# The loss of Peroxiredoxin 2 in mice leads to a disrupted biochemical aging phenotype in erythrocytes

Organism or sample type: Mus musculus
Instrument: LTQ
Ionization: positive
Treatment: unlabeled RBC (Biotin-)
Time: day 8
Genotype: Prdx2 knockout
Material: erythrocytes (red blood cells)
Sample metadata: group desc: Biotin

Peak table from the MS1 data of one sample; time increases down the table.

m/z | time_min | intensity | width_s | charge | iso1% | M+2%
795.4 | 5.93 | 1.2e4 | 5 | - | - | -
372.3 | 5.93 | 9.8e3 | 4 | - | - | -
874.8 | 5.93 | 9.4e3 | 4 | - | - | -
118.2 | 5.93 | 8.1e3 | 4 | - | - | -
955.8 | 5.94 | 2.7e4 | 3 | - | - | -
208.2 | 5.94 | 2.1e4 | 8 | - | - | -
281.2 | 5.94 | 1.5e4 | 2 | - | - | -
876.0 | 5.94 | 1.1e4 | 3 | - | - | -
633.3 | 5.94 | 1.1e4 | 4 | - | - | -
296.3 | 5.94 | 1.1e4 | 2 | - | - | -
905.6 | 5.94 | 1.1e4 | 3 | - | - | -
847.8 | 5.94 | 9.7e3 | 4 | - | - | -
327.4 | 5.94 | 9.6e3 | 4 | - | - | -
888.4 | 5.94 | 9.4e3 | 4 | - | - | -
292.2 | 5.94 | 9.3e3 | 4 | - | - | -
958.9 | 5.94 | 8.5e3 | 2 | - | - | -
220.2 | 5.94 | 8.3e3 | 5 | - | - | -
941.4 | 5.94 | 8.2e3 | 4 | - | - | -
144.2 | 5.94 | 7.5e3 | 4 | - | - | -
716.3 | 5.95 | 6.0e4 | 3 | - | - | -
409.3 | 5.95 | 2.0e4 | 2 | - | - | -
862.4 | 5.95 | 1.2e4 | 3 | - | - | -
738.5 | 5.95 | 8.4e3 | 3 | - | - | -
237.2 | 5.95 | 8.3e3 | 3 | - | - | -
195.0 | 5.95 | 2.7e4 | 4 | - | - | -
362.2 | 5.95 | 2.2e4 | 2 | - | - | -
268.2 | 5.95 | 1.6e4 | 4 | - | - | -
131.2 | 5.95 | 1.2e4 | 4 | - | - | -
400.4 | 5.95 | 1.1e4 | 2 | - | - | -
600.4 | 5.95 | 1.1e4 | 3 | - | - | -
530.3 | 5.95 | 7.3e3 | 5 | - | - | -
149.0 | 5.96 | 4.2e4 | 7 | - | - | -
337.0 | 5.96 | 1.7e4 | 2 | - | - | -
136.2 | 5.96 | 1.5e4 | 3 | - | - | -
207.0 | 5.96 | 1.4e4 | 5 | - | - | -
216.2 | 5.96 | 1.3e4 | 2 | - | - | -
442.3 | 5.96 | 1.1e4 | 3 | - | - | -
366.0 | 5.96 | 9.5e3 | 3 | - | - | -
215.2 | 5.96 | 9.0e3 | 4 | - | - | -
375.4 | 5.96 | 8.0e3 | 2 | - | - | -
384.2 | 5.97 | 5.9e4 | 2 | - | - | -
925.7 | 5.97 | 3.0e4 | 2 | - | - | -
748.0 | 5.97 | 1.6e4 | 3 | - | - | -
637.7 | 5.97 | 1.2e4 | 2 | - | - | -
844.7 | 5.97 | 3.2e4 | 3 | - | - | -
717.4 | 5.97 | 2.9e4 | 3 | - | - | -
168.1 | 5.97 | 2.8e4 | 15 | - | - | -
858.5 | 5.97 | 1.9e4 | 4 | - | - | -
271.3 | 5.97 | 1.2e4 | 2 | - | - | -
870.5 | 5.97 | 9.6e3 | 2 | - | - | -
467.2 | 5.97 | 8.9e3 | 3 | - | - | -
116.2 | 5.97 | 8.0e3 | 11 | - | - | -
383.6 | 5.98 | 4.5e4 | 3 | - | - | -
731.3 | 5.98 | 3.8e4 | 2 | - | - | -
468.1 | 5.98 | 2.5e4 | 2 | - | - | -
664.6 | 5.98 | 1.5e4 | 3 | - | - | -
623.8 | 5.99 | 5.3e4 | 3 | - | - | -
825.2 | 5.99 | 4.2e4 | 4 | - | - | -
524.0 | 5.99 | 3.1e4 | 3 | - | - | -
820.6 | 5.99 | 2.9e4 | 4 | - | - | -
839.9 | 5.99 | 9.9e3 | 3 | - | - | -
818.2 | 6.00 | 6.1e4 | 2 | - | - | -
846.8 | 6.00 | 2.1e4 | 3 | - | - | -
623.2 | 6.00 | 1.8e4 | 3 | - | - | -
620.5 | 6.00 | 5.7e4 | 2 | 1 | 43 | -
705.6 | 6.00 | 2.8e4 | 2 | 1 | 29 | -
955.6 | 6.00 | 2.1e4 | 3 | - | - | -
764.7 | 6.00 | 1.2e4 | 6 | - | - | -
819.7 | 6.01 | 6.5e4 | 3 | - | - | -
815.1 | 6.01 | 6.3e4 | 3 | - | - | -
816.5 | 6.01 | 5.9e4 | 2 | - | - | -
456.0 | 6.01 | 4.0e4 | 6 | - | - | -
524.7 | 6.01 | 2.4e4 | 4 | - | - | -
603.5 | 6.01 | 1.9e4 | 4 | - | - | -
886.2 | 6.01 | 1.6e4 | 4 | - | - | -
792.3 | 6.01 | 5.8e4 | 5 | 1 | 54 | -
621.0 | 6.01 | 3.6e4 | 5 | - | - | -
665.9 | 6.01 | 1.2e4 | 5 | - | - | -
495.5 | 6.02 | 7.2e4 | 4 | 1 | 32 | -
829.2 | 6.02 | 6.2e4 | 4 | - | - | -
745.4 | 6.02 | 3.1e4 | 14 | - | - | -
819.1 | 6.03 | 5.9e4 | 5 | - | - | -
660.4 | 6.03 | 1.1e4 | 1 | - | - | -
512.2 | 6.04 | 6.4e4 | 3 | - | - | -
683.3 | 6.04 | 2.7e4 | 2 | - | - | -
716.6 | 6.04 | 1.2e4 | 3 | - | - | -
954.9 | 6.04 | 9.3e3 | 3 | - | - | -
888.3 | 6.05 | 1.9e4 | 4 | - | - | -
514.2 | 6.05 | 1.2e4 | 3 | - | - | -
286.4 | 6.05 | 1.1e4 | 3 | - | - | -
720.5 | 6.06 | 6.8e4 | 6 | 1 | 60 | -
364.5 | 6.06 | 4.5e4 | 4 | - | - | -
794.5 | 6.06 | 2.8e4 | 7 | - | - | -
782.5 | 6.06 | 1.6e4 | 5 | - | - | -
764.4 | 6.06 | 1.5e4 | 3 | - | - | -
193.9 | 6.06 | 1.2e4 | 4 | - | - | -
614.1 | 6.06 | 9.4e3 | 2 | - | - | -
561.4 | 6.06 | 9.2e3 | 2 | - | - | -
870.1 | 6.06 | 8.5e3 | 4 | - | - | -
744.4 | 6.07 | 6.8e4 | 5 | - | - | -
